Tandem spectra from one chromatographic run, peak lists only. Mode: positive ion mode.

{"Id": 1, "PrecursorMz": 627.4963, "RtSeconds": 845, "mz_array": [627.4973, 625.4730, 625.3716, 625.4308, 590.4597, 299.2643, 213.1839, 625.5641, 417.9906, 560.4996, 346.2389, 497.3890, 307.2638, 500.4149, 149.0923, 151.1193, 324.2215, 442.3981, 561.4587, 333.2725, 119.0810, 345.2404], "intensity_array": [100, 17, 8, 6, 6, 6, 5, 5, 5, 5, 5, 5, 5, 5, 4, 4, 4, 4, 4, 4, 4, 4]}

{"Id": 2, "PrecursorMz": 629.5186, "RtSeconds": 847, "mz_array": [627.5006, 629.5114, 626.5624, 626.4724, 560.4992, 627.5941, 627.3989, 417.3837, 327.2278, 585.4902, 307.1215, 307.2712, 615.5330, 319.2353, 119.0843, 283.1055, 277.2158, 135.1181, 552.4455, 139.1495, 261.2191, 324.2057], "intensity_array": [100, 88, 10, 9, 9, 7, 7, 6, 6, 6, 6, 5, 5, 5, 5, 5, 5, 4, 4, 4, 4, 4]}

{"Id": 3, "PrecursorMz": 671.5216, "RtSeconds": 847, "mz_array": [671.5247, 669.4865, 668.1249, 668.5457, 669.3441, 669.3973, 317.1790, 627.5715, 207.1440, 93.0691, 289.1479, 633.5093, 402.2668, 406.2754, 174.1298, 213.0912, 339.3309, 361.2282, 390.3490, 277.2142, 349.2800, 363.2467], "intensity_array": [100, 21, 9, 7, 6, 6, 5, 5, 4, 4, 4, 4, 4, 3, 3, 3, 3, 3, 3, 3, 3, 3]}

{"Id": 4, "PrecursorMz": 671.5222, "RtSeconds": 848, "mz_array": [671.5213, 669.4977, 668.1248, 668.5202, 164.0093, 668.4757, 669.3881, 669.4285, 266.0818, 545.4651, 668.7991, 151.1511, 667.7889, 547.4835, 635.5039, 299.2663, 205.0798, 365.2763, 436.9633, 449.4431, 654.5026, 280.2753], "intensity_array": [100, 35, 20, 13, 11, 9, 9, 6, 6, 6, 6, 5, 5, 5, 5, 5, 5, 4, 4, 4, 4, 4]}

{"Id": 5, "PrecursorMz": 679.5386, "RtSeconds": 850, "mz_array": [679.5450, 537.4893, 539.5035, 677.5035, 677.5491, 507.3667, 613.5223, 538.4953, 677.4368, 346.2526, 359.2940, 677.6223, 613.4764, 372.2590, 466.3704, 677.5842, 676.5340, 575.3222, 239.2451, 106.0628, 612.4745, 614.5338], "intensity_array": [100, 36, 10, 9, 7, 6, 6, 5, 5, 5, 5, 5, 5, 5, 5, 5, 4, 4, 4, 4, 4, 4]}

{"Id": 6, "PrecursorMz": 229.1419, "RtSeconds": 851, "mz_array": [229.1419, 189.1131, 141.0741, 145.9549, 185.1172, 215.0883, 171.9896, 128.9612, 186.9769, 187.1076, 147.9487], "intensity_array": [100, 18, 12, 11, 9, 8, 8, 5, 5, 5, 4]}

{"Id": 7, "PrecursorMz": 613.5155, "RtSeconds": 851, "mz_array": [613.5161, 611.5034, 610.4992, 223.1457, 308.3044, 264.2772, 97.0625, 595.5099, 123.1190, 472.3892, 323.3558, 513.4250, 521.4329, 611.3967, 266.2490, 312.3235, 339.0265, 81.0686, 611.2120, 243.2031, 427.3471, 554.0790], "intensity_array": [100, 66, 14, 9, 5, 5, 5, 5, 4, 4, 4, 4, 4, 4, 3, 3, 3, 3, 3, 3, 3, 3]}

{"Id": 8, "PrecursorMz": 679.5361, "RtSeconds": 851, "mz_array": [679.5385, 537.4922, 613.4797, 538.4893, 677.5197, 677.4117, 676.6270, 676.5505, 210.9996, 344.2440, 677.5801, 204.1492, 179.2056, 663.5295, 85.0631, 623.9245, 83.0831, 95.0843, 113.1309, 165.1273, 233.1523, 675.5736], "intensity_array": [100, 17, 12, 8, 8, 7, 5, 5, 4, 4, 4, 4, 3, 3, 3, 3, 3, 3, 3, 3, 3, 3]}

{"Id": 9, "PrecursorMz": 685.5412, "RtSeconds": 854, "mz_array": [685.5347, 682.5453, 683.5145, 614.4744, 375.2841, 683.4504, 683.3865, 463.3039, 237.1469, 137.1259, 614.5143, 161.0950, 681.5601, 635.5055, 236.1351, 679.0688, 179.1091, 683.7315, 109.0257, 263.1535, 350.1954, 355.2304], "intensity_array": [100, 28, 28, 10, 9, 8, 7, 7, 7, 6, 6, 6, 6, 5, 5, 5, 5, 5, 5, 5, 5, 5]}

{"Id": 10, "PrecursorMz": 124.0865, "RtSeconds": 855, "mz_array": [124.0866, 124.0376, 123.0938, 123.9633], "intensity_array": [100, 11, 6, 5]}

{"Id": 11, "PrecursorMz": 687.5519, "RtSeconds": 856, "mz_array": [687.5580, 685.5394, 684.5585, 685.4442, 549.4950, 225.1421, 188.0162, 417.3563, 278.0690, 84.0899, 95.0841, 244.1654, 648.4216, 309.2397, 459.3735, 133.0948, 179.0646, 309.1577, 683.9897, 685.1991, 377.2537, 413.3103], "intensity_array": [100, 60, 9, 8, 5, 4, 4, 4, 4, 3, 3, 3, 3, 3, 3, 3, 3, 3, 3, 3, 3, 3]}

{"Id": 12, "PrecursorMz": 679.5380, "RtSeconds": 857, "mz_array": [679.5425, 613.4810, 677.5137, 537.4880, 677.4548, 263.3205, 372.2686, 367.2218, 676.5669, 539.5233, 142.9451, 356.1345, 607.8699, 307.2682, 677.5893, 109.1051, 364.3196, 259.2073, 614.5089, 231.1427, 269.1566, 314.2623], "intensity_array": [100, 45, 30, 28, 13, 11, 8, 8, 6, 6, 6, 5, 5, 5, 5, 5, 4, 4, 4, 4, 4, 4]}

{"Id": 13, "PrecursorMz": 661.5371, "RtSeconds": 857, "mz_array": [661.5384, 658.5491, 659.5397, 657.5411, 659.4838, 409.2663, 621.4245, 85.0984, 151.1411, 286.8559, 351.3029, 546.5779, 125.0906, 562.4448, 241.1783, 561.4514, 308.2695, 658.3977, 496.8236, 223.1283, 447.2889, 503.3187], "intensity_array": [100, 46, 30, 13, 8, 7, 7, 5, 5, 5, 5, 5, 4, 4, 4, 4, 4, 4, 4, 4, 4, 4]}

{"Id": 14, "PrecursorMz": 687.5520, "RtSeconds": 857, "mz_array": [687.5526, 685.5343, 685.4565, 685.4275, 184.0720, 109.1043, 422.3578, 178.0996, 444.7603, 684.5203, 685.2433, 685.3280, 684.5453, 488.4140, 638.5079, 684.6587, 685.1268, 518.4211, 605.5279, 245.0829, 599.5427, 642.5596], "intensity_array": [100, 54, 5, 5, 5, 5, 4, 4, 4, 4, 3, 3, 3, 3, 3, 3, 3, 3, 3, 3, 3, 3]}

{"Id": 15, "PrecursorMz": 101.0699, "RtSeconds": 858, "mz_array": [101.0707], "intensity_array": [100]}

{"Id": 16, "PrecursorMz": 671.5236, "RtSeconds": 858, "mz_array": [671.5276, 668.1318, 667.7917, 669.5112, 669.4116, 668.5315, 668.4540, 120.9640, 285.2502, 606.5518, 668.6129, 633.4874, 390.2400, 627.4425, 669.9307, 238.1595, 191.0025, 200.0347, 506.4376, 655.5220, 669.1224, 109.0985], "intensity_array": [100, 29, 27, 16, 10, 9, 8, 7, 7, 6, 5, 4, 4, 4, 4, 4, 3, 3, 3, 3, 3, 3]}

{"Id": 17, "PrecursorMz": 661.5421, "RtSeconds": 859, "mz_array": [661.5402, 658.5446, 659.5276, 657.5330, 658.4653, 263.1679, 101.0691, 389.2487, 379.2474, 352.2390, 447.8171, 658.4131, 324.2119, 543.5247, 653.1351, 117.0910, 307.2658, 269.1504, 367.1979, 400.2684, 143.0104, 593.6188], "intensity_array": [100, 44, 15, 7, 6, 5, 5, 5, 4, 4, 4, 4, 4, 3, 3, 3, 3, 3, 3, 3, 3, 3]}

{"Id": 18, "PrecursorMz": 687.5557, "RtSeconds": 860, "mz_array": [687.5569, 685.5359, 684.5800, 101.0727, 223.1302, 684.4994, 263.1626, 685.4440, 151.0318, 175.1422, 437.2214, 223.0922, 326.1970, 349.2960, 447.3751, 191.1739, 390.3383, 581.8768, 598.4686, 673.6472, 531.1290, 531.4395], "intensity_array": [100, 32, 9, 6, 5, 3, 3, 3, 2, 2, 2, 2, 2, 2, 2, 2, 2, 2, 2, 2, 2, 2]}

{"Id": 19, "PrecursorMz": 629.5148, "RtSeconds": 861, "mz_array": [629.5110, 627.5023, 199.1362, 347.2554, 97.0860, 627.5748, 217.1443, 156.0751, 218.2042, 385.2713, 487.3885, 369.2463, 417.3961, 418.3761, 107.0874, 188.1538, 198.0817, 325.2471, 615.5436, 335.2591, 173.1388, 351.2981], "intensity_array": [100, 28, 7, 6, 6, 6, 5, 5, 5, 5, 5, 5, 5, 5, 4, 4, 4, 4, 4, 4, 4, 4]}

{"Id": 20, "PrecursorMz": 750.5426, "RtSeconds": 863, "mz_array": [750.5497, 361.2750, 747.5048, 747.5366, 746.5085, 748.5223, 390.2781, 703.4775, 362.2826, 609.5247, 184.0772, 131.0845, 364.2620, 704.4674, 391.2880, 584.5203, 101.0665, 463.2227, 305.2892, 610.5245, 310.3179, 464.3078], "intensity_array": [100, 80, 56, 54, 37, 36, 26, 19, 19, 15, 12, 12, 12, 11, 11, 10, 10, 10, 9, 9, 8, 8]}

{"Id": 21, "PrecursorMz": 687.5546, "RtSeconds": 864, "mz_array": [687.5554, 685.5381, 685.4326, 684.5624, 684.5058, 684.6260, 685.6042, 223.1283, 195.0630, 683.5081, 684.6771, 683.5462, 298.2489, 405.3033, 487.4168, 373.2755, 649.4071, 197.9507, 565.5436, 354.3221, 404.2750, 253.1027], "intensity_array": [100, 12, 4, 4, 2, 2, 2, 1, 1, 1, 1, 1, 1, 1, 1, 1, 1, 1, 1, 1, 1, 1]}

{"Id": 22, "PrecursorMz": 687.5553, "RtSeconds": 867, "mz_array": [687.5533, 685.5374, 684.5629, 685.4196, 447.3778, 683.5630, 659.2521, 263.1593, 232.1336, 496.3323, 314.6877, 557.3411, 407.1455, 683.6248, 379.2754, 447.4862, 487.4143, 280.2389, 329.2150, 434.3214, 585.4829, 489.3128], "intensity_array": [100, 14, 8, 3, 2, 2, 2, 2, 2, 2, 1, 1, 1, 1, 1, 1, 1, 1, 1, 1, 1, 1]}

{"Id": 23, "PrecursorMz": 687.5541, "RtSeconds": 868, "mz_array": [687.5554, 685.5399, 263.1613, 684.5678, 685.4332, 447.3835, 487.4091, 265.1708, 685.3654, 683.5709, 683.5328, 379.2989, 643.3792, 210.0395, 223.1296, 356.0728, 248.1661, 513.8388, 357.6931, 658.4886, 679.7856, 164.0081], "intensity_array": [100, 9, 5, 5, 4, 3, 2, 2, 2, 1, 1, 1, 1, 1, 1, 1, 1, 1, 1, 1, 1, 1]}

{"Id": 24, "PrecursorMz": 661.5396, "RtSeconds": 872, "mz_array": [661.5392, 658.5463, 659.5519, 263.1639, 657.5404, 421.3709, 561.4528, 521.4208], "intensity_array": [100, 87, 26, 13, 10, 9, 4, 4]}

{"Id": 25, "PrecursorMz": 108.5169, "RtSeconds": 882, "mz_array": [98.0119, 89.0060, 87.0057, 96.0096, 82.9946, 106.0123, 97.0077], "intensity_array": [100, 73, 72, 42, 34, 34, 22]}

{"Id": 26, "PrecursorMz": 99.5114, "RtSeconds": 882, "mz_array": [88.0030, 97.0089, 98.0064, 89.0007, 78.9989, 79.9933, 87.0061, 96.0091], "intensity_array": [100, 95, 19, 15, 12, 10, 8, 8]}

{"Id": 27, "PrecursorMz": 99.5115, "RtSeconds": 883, "mz_array": [97.0083, 88.0034, 87.0026, 96.0090, 98.0076, 89.0020, 90.9438], "intensity_array": [100, 58, 24, 16, 15, 13, 5]}

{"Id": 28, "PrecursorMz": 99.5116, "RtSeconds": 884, "mz_array": [97.0087, 88.0030, 87.0035, 96.0086, 89.0012, 98.0056, 88.0223, 79.9954, 92.9471], "intensity_array": [100, 77, 61, 35, 28, 24, 13, 10, 7]}

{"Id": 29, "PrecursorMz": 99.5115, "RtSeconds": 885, "mz_array": [88.0029, 87.0035, 96.0090, 97.0088, 98.0050, 77.9963, 89.0764, 88.9737, 87.8876, 96.1232, 92.9434, 78.9086, 93.9519], "intensity_array": [100, 97, 96, 92, 54, 15, 13, 12, 9, 8, 7, 7, 6]}

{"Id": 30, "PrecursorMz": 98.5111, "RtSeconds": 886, "mz_array": [96.0091, 87.0067, 97.0089, 88.0023, 95.0094, 88.9486, 86.9674, 92.9110], "intensity_array": [100, 84, 83, 63, 20, 17, 14, 8]}

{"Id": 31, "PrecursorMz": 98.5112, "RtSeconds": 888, "mz_array": [87.0029, 88.0052, 95.0300, 86.8941, 97.0087, 77.9972, 96.0077, 74.9344, 88.0217], "intensity_array": [100, 24, 12, 11, 10, 10, 10, 9, 9]}

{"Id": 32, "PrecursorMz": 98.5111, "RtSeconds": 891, "mz_array": [87.0027, 96.0070, 86.0058, 77.9946, 95.0106, 97.0089, 90.9446, 91.0239], "intensity_array": [100, 47, 16, 10, 8, 8, 5, 4]}

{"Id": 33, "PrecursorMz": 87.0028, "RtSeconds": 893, "mz_array": [84.0140, 87.0025, 77.9892], "intensity_array": [100, 35, 32]}

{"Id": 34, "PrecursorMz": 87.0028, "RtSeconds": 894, "mz_array": [84.0154, 75.0071, 77.0009, 87.0024], "intensity_array": [100, 64, 58, 42]}

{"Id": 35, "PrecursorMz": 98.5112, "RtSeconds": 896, "mz_array": [87.0028, 96.0084, 77.9980, 86.0040, 82.9959, 95.0106, 88.0020, 90.9460, 90.0043], "intensity_array": [100, 99, 18, 14, 10, 9, 8, 8, 6]}

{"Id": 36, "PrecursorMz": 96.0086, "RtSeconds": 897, "mz_array": [87.0030, 96.0083, 77.9977, 86.0063], "intensity_array": [100, 39, 12, 9]}

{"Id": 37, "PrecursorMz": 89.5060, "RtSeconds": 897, "mz_array": [87.0030, 86.0048, 77.9972], "intensity_array": [100, 15, 11]}

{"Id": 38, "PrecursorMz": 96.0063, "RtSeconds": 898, "mz_array": [87.0026, 96.0087, 90.9464, 86.0064, 77.9985], "intensity_array": [100, 41, 15, 12, 7]}

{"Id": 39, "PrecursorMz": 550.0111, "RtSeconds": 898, "mz_array": [538.5043, 526.9950, 527.4966, 115.9592, 526.5060, 539.0053, 539.4918, 529.4596, 538.0034, 133.9689, 377.7202, 537.5081, 518.0000, 526.8445, 113.9643, 528.0138, 540.0048, 417.4447, 433.9560, 366.2313, 431.9453, 529.9951], "intensity_array": [100, 99, 34, 21, 21, 20, 12, 9, 8, 8, 8, 7, 7, 6, 6, 6, 6, 5, 5, 5, 5, 5]}

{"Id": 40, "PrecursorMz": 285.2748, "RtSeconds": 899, "mz_array": [257.2490, 275.2617, 219.2107, 237.2232, 121.1044, 83.0467, 81.0698, 264.8724, 145.1239, 167.1408, 285.2756, 163.1513, 257.2117, 258.2535, 125.0942, 259.8972, 215.2071, 115.0730], "intensity_array": [100, 22, 17, 10, 9, 9, 8, 8, 8, 7, 6, 6, 6, 6, 5, 5, 4, 4]}

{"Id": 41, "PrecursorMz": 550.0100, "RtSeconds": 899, "mz_array": [538.5002, 526.9953, 527.5001, 539.0081, 115.9589, 526.0008, 539.5024, 74.9340, 527.9962, 540.5035, 133.9696, 526.5088, 299.9395, 529.5160, 529.2869, 537.5007, 425.3211, 453.9600, 521.8937, 538.0089, 528.9675, 450.3317], "intensity_array": [100, 85, 32, 24, 22, 18, 15, 14, 13, 12, 12, 10, 8, 8, 7, 7, 7, 7, 7, 7, 7, 6]}

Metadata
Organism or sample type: Mus musculus
Acquired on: maXis
Preparation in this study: Feces extracted with ethanol-water (9:1), sulfadimethoxine internal standard; reverse-phase C18 LC-MS, ESI positive, maXis Impact HD.
Antibiotics: none
Material: feces
Genotype: Iga knockout
Method: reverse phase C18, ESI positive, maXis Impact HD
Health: obese no IgA
Extract: ethanol-water (9:1)
Treatment: high-fat diet
Strain: C57Bl/6
Time: 6 months
Study: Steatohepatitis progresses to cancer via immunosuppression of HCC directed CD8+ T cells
